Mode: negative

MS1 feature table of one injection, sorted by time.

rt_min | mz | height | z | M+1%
18.48 | 164.896 | 1.0e1 | - | -
18.48 | 144.944 | 6.1e0 | - | -
18.48 | 566.708 | 5.1e0 | - | -
18.48 | 130.884 | 5.1e0 | - | -
18.49 | 183.010 | 1.5e1 | - | -
18.51 | 150.913 | 1.0e1 | - | -
18.51 | 175.874 | 6.1e0 | - | -
18.51 | 296.847 | 6.1e0 | - | -
18.51 | 306.838 | 5.1e0 | - | -
18.52 | 263.865 | 2.5e1 | - | -
18.52 | 158.888 | 6.1e0 | - | -
18.52 | 456.754 | 5.1e0 | - | -
18.54 | 605.648 | 5.1e0 | - | -
18.54 | 100.952 | 7.1e0 | - | -
18.54 | 416.800 | 6.1e0 | - | -
18.54 | 457.809 | 5.5e0 | - | -
18.55 | 160.896 | 1.1e1 | - | -
18.55 | 116.928 | 1.0e1 | - | -
18.55 | 206.911 | 7.1e0 | - | -
18.55 | 388.792 | 6.1e0 | - | -
18.56 | 148.892 | 5.1e0 | - | -
18.57 | 132.869 | 8.1e0 | - | -
18.57 | 134.987 | 8.1e0 | - | -
18.58 | 145.932 | 1.2e1 | - | -
18.59 | 150.909 | 1.2e1 | - | -
18.59 | 129.882 | 1.1e1 | - | -
18.59 | 162.983 | 8.8e0 | - | -
18.60 | 159.891 | 6.4e0 | - | -
18.61 | 117.930 | 8.1e0 | - | -
18.61 | 134.870 | 8.1e0 | - | -
18.61 | 207.919 | 6.1e0 | - | -
18.63 | 190.927 | 3.0e1 | - | -
18.63 | 229.019 | 5.1e0 | - | -
18.65 | 326.823 | 7.8e0 | - | -
18.65 | 263.867 | 2.2e1 | - | -
18.65 | 160.888 | 6.1e0 | - | -
18.67 | 118.995 | 7.2e0 | - | -
18.68 | 152.896 | 2.1e1 | - | -
18.68 | 352.845 | 1.0e1 | - | -
18.69 | 352.855 | 1.0e1 | - | -
